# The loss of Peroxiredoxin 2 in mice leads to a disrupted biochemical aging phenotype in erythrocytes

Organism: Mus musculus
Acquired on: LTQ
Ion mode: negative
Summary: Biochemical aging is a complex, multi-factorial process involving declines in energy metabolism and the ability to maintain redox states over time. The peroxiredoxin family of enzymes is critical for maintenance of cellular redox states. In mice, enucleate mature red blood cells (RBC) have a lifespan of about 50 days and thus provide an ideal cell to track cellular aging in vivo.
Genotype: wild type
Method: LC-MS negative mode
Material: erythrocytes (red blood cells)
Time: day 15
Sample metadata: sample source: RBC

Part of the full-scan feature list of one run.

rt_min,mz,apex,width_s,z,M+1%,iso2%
5.61,633.9,4.6e4,3,-,-,-
5.61,664.3,2.7e4,3,-,-,-
5.61,416.4,2.6e4,2,-,-,-
5.61,401.4,2.5e4,2,-,-,-
5.61,443.4,2.2e4,3,-,-,-
5.61,187.2,1.9e4,8,-,-,-
5.61,148.2,1.8e4,6,-,-,-
5.61,861.7,1.6e4,3,-,-,-
5.62,318.6,2.9e7,2,1,17,2
5.62,317.8,7.9e6,2,-,-,-
5.62,637.5,5.6e6,2,1,30,6
5.62,636.5,2.8e6,2,-,-,-
5.62,316.8,1.0e6,2,-,-,-
5.62,364.2,5.1e5,2,1,26,5
5.62,634.8,3.1e5,3,-,-,-
5.62,363.4,1.9e5,2,-,-,-
5.62,378.4,4.7e4,3,-,-,-
5.62,806.4,4.4e4,5,-,-,-
5.62,483.3,3.8e4,3,1,26,20
5.62,834.9,3.6e4,8,-,-,-
5.62,738.5,3.5e4,8,-,-,-
5.62,380.4,2.7e4,3,-,-,-
5.62,722.5,2.6e4,3,1,38,-
5.62,259.1,2.5e4,3,-,-,-
5.62,379.3,2.3e4,3,-,-,-
5.62,524.0,2.2e4,2,-,-,-
5.62,153.2,1.7e4,3,-,-,-
5.62,632.5,1.7e4,2,-,-,-
5.62,248.3,1.7e4,2,-,-,-
5.62,181.2,1.7e4,4,-,-,-
5.63,500.4,7.3e4,2,1,31,12
5.63,532.2,5.3e4,2,1,39,-
5.63,380.0,3.8e4,3,-,-,-
5.63,409.2,2.6e4,4,-,-,-
5.63,573.5,2.1e4,3,-,-,-
5.63,650.5,2.1e4,4,-,-,-
5.63,338.2,1.8e4,3,-,-,-
5.63,182.1,1.7e4,2,-,-,-
5.63,792.5,1.6e4,5,-,-,-
5.63,430.5,1.6e4,3,-,-,-
5.63,807.6,5.5e4,2,-,-,-
5.63,820.2,4.6e4,4,-,-,-
5.63,377.4,1.8e4,2,-,-,-
5.63,665.5,1.7e4,3,-,-,-
5.64,602.2,1.8e5,3,1,35,10
5.64,601.3,1.1e5,2,-,-,-
5.64,795.2,2.5e4,9,-,-,-
5.64,819.8,2.3e4,3,-,-,-
5.64,211.1,1.6e4,48,-,-,-
5.65,566.9,3.8e5,1,1,31,-
5.65,476.4,1.7e4,2,-,-,-
5.65,283.3,6.4e6,2,1,19,2
5.65,329.0,1.2e5,2,-,-,-
5.65,496.9,2.0e4,1,-,-,-
5.66,106.4,5.4e4,14,-,-,-
5.66,794.1,4.2e4,6,-,-,-
5.66,151.1,3.2e4,46,-,-,-
5.66,372.7,2.0e4,5,-,-,-
5.66,229.2,1.9e4,8,-,-,-
5.67,808.1,8.3e4,8,-,-,-
5.67,446.5,5.6e4,39,-,-,-
5.67,349.3,1.9e4,2,-,-,-
5.67,222.2,1.9e4,4,-,-,-
5.68,404.4,3.1e4,39,-,-,-
5.68,441.4,2.0e4,2,-,-,-
5.69,835.3,2.4e4,4,-,-,-
5.69,514.7,2.4e4,2,-,-,-
5.69,452.6,2.0e4,2,-,-,-
5.70,453.3,4.9e4,2,1,23,-
5.70,857.1,3.4e4,12,-,-,-
5.70,528.3,3.3e4,2,1,32,-
5.70,469.2,3.0e4,3,-,-,-
5.70,513.9,2.0e4,2,-,-,-
5.70,843.2,1.7e4,10,-,-,-
5.70,497.9,1.6e4,2,1,41,-
5.71,403.4,7.6e4,39,-,-,-
5.71,346.4,7.5e4,39,-,-,-
5.71,406.5,2.2e4,24,-,-,-
5.72,402.3,1.6e4,4,-,-,-
5.72,134.2,1.6e4,48,-,-,-
5.73,219.2,1.9e5,3,1,20,5
5.73,331.3,1.6e5,32,1,33,19
5.73,856.0,6.1e4,11,-,-,-
5.73,355.2,3.5e4,2,-,-,-
5.73,789.5,3.1e4,39,-,-,-
5.73,478.3,2.8e4,2,1,32,-
5.73,334.5,2.5e4,2,1,35,-
5.73,339.4,2.1e4,7,-,-,-
5.73,746.5,1.6e4,9,-,-,-
5.74,632.6,1.9e4,8,-,-,-
5.75,445.4,1.3e5,39,-,-,-
5.75,528.4,2.7e4,2,1,34,-
5.75,842.1,2.8e4,10,-,-,-
5.75,398.6,1.6e4,16,-,-,-
5.76,293.3,3.3e4,3,1,17,-
5.76,717.5,2.9e4,35,-,-,-
5.76,517.5,1.9e4,40,-,-,-
5.76,452.3,1.8e4,2,-,-,-
5.77,297.4,4.2e4,2,-,-,-
5.77,406.3,1.8e4,4,-,-,-
5.78,245.3,4.4e4,2,1,22,9
5.78,627.3,1.7e4,5,1,49,-
5.79,788.5,2.9e4,10,-,-,-
5.79,443.2,2.0e4,5,-,-,-
5.79,299.3,1.6e4,11,-,-,-
5.80,763.1,3.7e4,7,-,-,-
5.81,478.3,5.4e4,2,1,33,-
5.81,856.2,5.3e4,4,-,-,-
5.81,777.0,6.4e4,11,1,49,-
5.81,710.9,3.2e4,3,1,47,-
5.82,766.5,2.3e4,15,1,52,-
5.82,764.2,2.1e4,9,-,-,-
5.82,405.4,2.0e4,38,-,-,-
5.83,536.5,2.2e4,9,1,45,-
5.83,774.8,2.1e4,9,-,-,-
5.83,886.0,1.8e4,16,-,-,-
5.83,807.4,1.8e4,3,-,-,-
5.83,835.3,1.8e4,3,-,-,-
5.83,875.6,3.3e4,39,-,-,-
5.85,350.6,6.6e4,2,1,31,-
5.85,184.1,4.0e4,65,-,-,-
5.85,716.5,1.8e4,5,-,-,-
5.85,564.6,1.6e4,17,-,-,-
5.86,349.6,1.9e4,2,-,-,-
5.86,620.6,1.8e4,20,-,-,-
5.87,186.1,4.8e4,62,-,-,-
5.87,773.7,1.8e4,10,-,-,-
5.88,776.4,1.6e4,2,-,-,-
5.89,859.5,3.7e4,6,-,-,-
5.89,632.7,1.7e4,11,1,48,-
5.90,311.4,1.4e5,2,1,19,-
5.90,835.9,3.6e4,10,-,-,-
5.90,790.6,2.6e4,18,-,-,-
5.90,822.4,1.8e4,5,-,-,-
5.92,846.3,2.9e4,15,1,63,-
5.93,473.5,2.1e4,3,-,-,-
5.93,886.3,2.1e4,6,-,-,-
5.93,835.5,2.1e4,2,-,-,-
5.93,161.1,1.9e4,43,-,-,-
5.93,808.4,1.7e4,6,-,-,-
5.94,459.4,1.7e4,8,-,-,-
5.94,759.6,3.7e4,38,-,-,-
5.94,857.4,3.6e4,4,-,-,-
5.95,185.2,3.4e4,64,-,-,-
5.96,172.3,4.1e4,37,-,-,-
5.96,822.2,2.3e4,9,-,-,-
5.97,330.6,2.0e4,3,-,-,-
5.98,345.4,2.8e5,39,-,-,-
5.98,836.1,3.2e4,8,-,-,-
5.98,367.4,3.2e4,4,-,-,-
5.98,183.2,2.6e4,50,-,-,-
5.98,862.2,2.1e4,25,-,-,-
5.98,406.3,1.7e4,2,-,-,-
5.99,873.6,6.3e4,39,-,-,-
5.99,124.1,5.6e4,43,-,-,-
6.00,339.3,4.4e4,2,1,20,-
6.01,480.3,9.2e4,2,1,50,12
6.01,570.0,3.8e4,2,1,27,-
6.01,556.0,3.3e4,2,-,-,-
6.01,541.9,3.1e4,2,1,40,-
6.01,843.9,2.2e4,2,-,-,-
6.01,839.8,1.9e4,2,-,-,-
6.02,541.3,1.7e4,3,-,-,-
6.02,173.1,5.7e4,35,-,-,-
6.02,347.4,2.6e4,37,-,-,-
6.02,880.0,2.4e4,10,1,54,-
6.03,860.1,5.4e4,12,1,58,-
6.03,135.1,2.6e4,46,-,-,-
6.04,166.1,3.7e4,51,-,-,-
6.04,806.4,3.6e4,5,1,74,-
6.04,836.0,3.3e4,2,1,48,-
6.05,282.4,2.1e4,43,-,-,-
6.05,761.6,2.0e4,10,-,-,-
6.05,373.2,1.6e4,4,-,-,-
6.06,858.0,4.6e4,14,1,70,-
6.06,146.1,1.9e4,45,-,-,-
6.06,278.3,1.6e4,3,-,-,-
6.06,261.3,1.9e4,2,-,-,-
6.08,660.6,1.6e4,15,-,-,-
6.09,106.4,5.2e4,4,-,-,-
6.09,885.2,1.8e4,9,-,-,-
6.10,396.8,1.8e4,3,-,-,-
6.11,646.6,4.5e4,30,1,55,-
6.11,328.6,1.6e4,5,-,-,-
6.11,559.5,4.8e4,38,-,-,-
6.11,179.1,1.7e4,51,-,-,-
6.13,884.1,2.0e4,13,-,-,-
6.14,760.6,2.6e4,35,-,-,-
6.15,415.4,7.0e4,7,1,40,-
6.15,722.5,1.8e4,10,-,-,-
6.15,648.7,1.8e4,13,-,-,-
6.15,782.4,1.2e5,4,1,44,13
6.15,834.5,4.9e4,9,1,60,-
6.16,764.5,7.0e4,9,1,47,-
6.16,372.8,1.8e4,7,-,-,-
6.17,465.4,1.8e5,2,1,35,11
6.17,526.8,5.4e4,2,1,23,12
6.19,805.0,1.9e4,5,-,-,-
6.19,106.2,3.4e4,5,-,-,-
6.19,560.6,2.7e4,36,-,-,-
